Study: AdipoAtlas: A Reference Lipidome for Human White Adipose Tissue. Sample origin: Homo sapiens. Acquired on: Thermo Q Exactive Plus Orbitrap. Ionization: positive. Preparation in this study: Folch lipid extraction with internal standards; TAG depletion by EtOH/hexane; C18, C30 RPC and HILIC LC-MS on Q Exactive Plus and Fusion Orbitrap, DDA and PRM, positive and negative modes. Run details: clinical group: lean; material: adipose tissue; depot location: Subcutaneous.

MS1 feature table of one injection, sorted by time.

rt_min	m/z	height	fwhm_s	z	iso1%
2.68	214.095	3.0e5	11	-	-
2.68	444.262	3.0e5	13	-	-
2.68	780.459	2.7e5	7	1	40
2.68	310.272	2.5e5	7	-	-
2.69	270.279	1.6e6	6	1	18
2.69	323.473	9.9e5	5	2	30
2.69	362.173	5.2e5	12	-	-
2.69	231.021	4.7e5	8	-	-
2.69	315.615	3.1e5	5	-	-
2.69	289.287	3.0e5	6	-	-
2.70	175.098	6.3e5	8	-	-
2.70	659.947	4.0e5	13	2	60
2.70	254.175	3.9e5	4	-	-
2.70	189.114	3.6e5	9	-	-
2.70	156.113	2.8e5	10	-	-
2.70	431.630	2.8e5	3	-	-
2.70	226.015	2.7e5	6	-	-
2.70	220.120	2.5e5	10	-	-
2.70	222.135	2.2e5	9	-	-
2.71	302.306	6.8e5	7	1	21
2.71	259.180	4.8e5	3	-	-
2.71	189.994	4.2e5	7	-	-
2.71	214.085	3.5e5	16	-	-
2.71	350.269	3.5e5	9	-	-
2.71	377.144	2.3e5	8	-	-
2.72	179.093	6.0e5	20	-	-
2.72	288.282	5.5e5	7	-	-
2.72	158.093	4.1e5	14	-	-
2.72	152.082	3.9e5	15	-	-
2.72	154.985	3.4e5	6	-	-
2.72	414.337	3.2e5	4	-	-
2.72	156.077	2.8e5	22	-	-
2.72	166.134	2.6e5	9	-	-
2.72	235.167	2.5e5	14	-	-
2.73	178.109	1.3e6	19	-	-
2.73	192.125	1.2e6	13	-	-
2.73	190.109	1.2e6	20	-	-
2.73	242.175	1.1e6	6	-	-
2.73	176.093	1.0e6	20	-	-
2.73	180.125	9.1e5	10	-	-
2.73	204.125	8.1e5	11	-	-
2.73	217.120	5.3e5	20	-	-
2.73	208.156	5.2e5	14	-	-
2.73	167.093	5.2e5	2	-	-
2.73	219.135	5.1e5	19	-	-
2.73	280.227	4.9e5	4	-	-
2.73	188.093	4.9e5	14	-	-
2.73	288.283	3.9e5	3	-	-
2.73	191.129	3.8e5	10	-	-
2.73	218.140	3.6e5	8	-	-
2.73	205.120	3.1e5	9	-	-
2.73	245.151	3.0e5	10	-	-
2.73	183.088	2.7e5	16	-	-
2.73	346.332	2.4e5	6	-	-
2.74	362.759	1.2e6	4	2	43
2.74	480.354	1.1e6	7	1	25
2.74	485.309	5.2e5	6	1	26
2.74	249.031	4.5e5	8	-	-
2.74	244.227	3.9e5	5	-	-
2.74	215.104	3.1e5	18	-	-
2.74	623.767	3.0e5	9	3	70
2.75	242.510	5.2e5	4	3	23
2.75	312.290	4.6e5	6	-	-
2.75	224.114	4.5e5	5	-	-
2.75	252.929	3.3e5	8	-	-
2.77	384.363	2.4e6	7	1	28
2.79	318.301	2.8e5	6	-	-
2.80	292.248	5.7e5	4	1	19
2.80	637.469	7.0e5	8	-	-
2.82	177.055	6.9e5	239	-	-
2.83	637.971	5.8e5	7	2	42
2.85	605.414	2.7e5	23	-	-
2.86	334.238	5.1e5	6	1	26
2.87	212.118	6.9e5	4	1	15
2.87	202.109	6.2e5	22	-	-
2.88	192.113	8.6e5	5	1	13
2.88	221.170	4.6e5	12	-	-
2.89	258.279	2.7e5	6	-	-
2.90	260.165	1.5e6	5	1	17
2.92	290.269	5.6e5	9	1	24
2.92	163.133	3.4e5	128	-	-
2.93	244.227	3.5e5	5	-	-
2.93	167.093	4.9e5	13	-	-
2.93	175.098	4.3e5	6	-	-
2.93	312.254	3.2e5	17	-	-
2.94	318.279	7.2e5	5	1	24
2.94	374.263	5.1e5	5	-	-
2.97	298.238	2.5e5	20	-	-
2.99	206.140	4.3e5	3	-	-
2.99	152.118	3.9e5	3	-	-
2.99	284.222	4.7e5	28	-	-
3.00	623.453	3.0e5	11	2	76
3.02	355.722	1.1e6	11	-	-
3.03	326.710	2.6e6	25	-	-
3.04	242.175	6.4e5	5	3	42
3.04	657.367	3.8e5	16	1	44
3.05	653.415	1.2e6	19	1	22
3.05	362.759	5.3e5	6	2	44
3.05	378.738	2.8e5	14	-	-
3.05	357.698	2.7e5	12	-	-
3.06	346.707	1.2e6	11	1	11
3.06	337.701	5.3e5	20	-	-
3.06	318.196	4.3e5	16	2	38
3.06	336.226	4.3e5	24	-	-
3.06	214.085	3.3e5	14	-	-
3.06	189.994	2.6e5	9	-	-
3.06	214.095	2.4e5	6	-	-
3.06	693.410	5.5e5	11	1	30
3.07	379.711	8.7e5	20	-	-
3.08	304.697	2.4e5	7	-	-
3.08	338.194	2.3e5	8	-	-
3.08	360.207	2.2e5	11	2	46
3.09	347.209	4.6e5	10	-	-
3.10	327.211	9.7e5	18	2	22
3.10	272.295	3.7e5	7	1	25
3.10	697.362	2.7e5	11	-	-
3.10	231.021	2.6e5	10	-	-
3.11	550.629	2.0e6	6	1	43
3.11	692.407	1.7e6	12	-	-
3.11	741.388	5.0e5	16	1	39
3.11	452.519	4.6e5	4	1	38
3.11	384.217	4.3e5	19	-	-
3.11	380.213	3.9e5	17	2	27
3.11	208.005	3.8e5	11	-	-
3.11	249.031	3.2e5	12	-	-
3.12	613.341	3.7e5	7	1	29
3.12	262.238	3.2e5	8	-	-
3.12	165.114	2.0e6	4	-	-
3.12	163.098	1.7e6	5	1	10
3.12	167.129	1.2e6	4	-	-
3.12	192.125	1.2e6	4	-	-
3.12	178.109	1.1e6	4	-	-
3.12	190.109	9.7e5	4	-	-
3.12	194.140	8.3e5	3	-	-
3.12	176.093	7.9e5	4	-	-
3.12	180.125	7.5e5	3	-	-
3.12	179.129	6.8e5	3	-	-
3.12	204.125	6.6e5	3	-	-
3.12	177.114	6.1e5	4	-	-
3.12	155.129	5.6e5	5	-	-
3.12	206.140	5.5e5	3	-	-
3.12	152.118	5.1e5	4	-	-
3.12	161.082	4.9e5	5	-	-
3.12	217.120	4.9e5	4	-	-
3.12	202.109	4.9e5	2	-	-
3.12	167.093	4.8e5	3	-	-
3.12	219.136	4.7e5	3	-	-
3.12	179.093	4.6e5	3	-	-
3.12	165.077	4.5e5	4	-	-
3.12	231.136	4.5e5	4	-	-
3.12	169.145	4.2e5	4	-	-
3.12	233.151	4.1e5	3	-	-
3.12	154.098	4.1e5	4	-	-
3.12	181.145	3.9e5	4	-	-
3.12	181.109	3.7e5	4	-	-
3.12	169.109	3.5e5	3	-	-
3.12	615.456	3.5e5	6	-	-
3.12	208.156	3.4e5	3	-	-
3.12	208.120	3.2e5	5	-	-
3.12	189.114	3.0e5	2	-	-
3.12	191.129	2.9e5	4	-	-
3.12	152.082	2.9e5	5	-	-
3.12	188.094	2.7e5	4	-	-
3.12	166.109	2.5e5	3	-	-
3.12	235.167	2.4e5	5	-	-
3.12	221.151	2.4e5	4	-	-
3.12	220.156	2.2e5	5	-	-
3.15	522.598	9.1e5	5	1	44
3.15	210.059	8.8e5	188	-	-
3.16	405.196	1.5e6	18	-	-
3.16	280.176	4.9e5	19	-	-
3.16	198.997	2.3e5	5	-	-
3.16	508.385	2.2e5	7	-	-
3.19	221.170	2.6e6	6	2	29
3.19	441.333	4.6e5	6	1	26
3.19	494.566	3.7e5	5	1	39
3.19	406.199	2.3e5	19	-	-
3.23	228.232	4.8e5	6	1	15
3.23	290.248	4.4e5	6	-	-
3.23	198.997	2.3e5	15	-	-
3.23	222.055	2.3e5	5	-	-
3.24	302.196	2.0e6	6	1	18
3.26	214.084	3.4e5	8	-	-
3.28	399.412	1.5e6	5	1	28
3.28	480.354	5.3e5	8	1	25
3.28	368.425	4.4e5	5	1	25
3.28	324.185	4.4e5	18	-	-
3.28	203.139	2.4e5	8	-	-
3.29	485.309	2.5e5	8	-	-
3.31	244.227	2.9e5	11	-	-
3.32	421.260	4.7e5	29	2	53
3.33	270.316	5.3e5	10	-	-
3.33	854.576	3.1e5	36	-	-
3.33	199.006	2.3e5	24	-	-
3.34	174.957	2.8e5	43	-	-
3.36	242.284	1.3e6	5	1	17
3.36	659.947	3.0e5	30	-	-
3.37	214.095	3.4e5	9	-	-
3.38	184.170	4.0e5	6	-	-
3.38	206.175	1.3e6	6	1	11
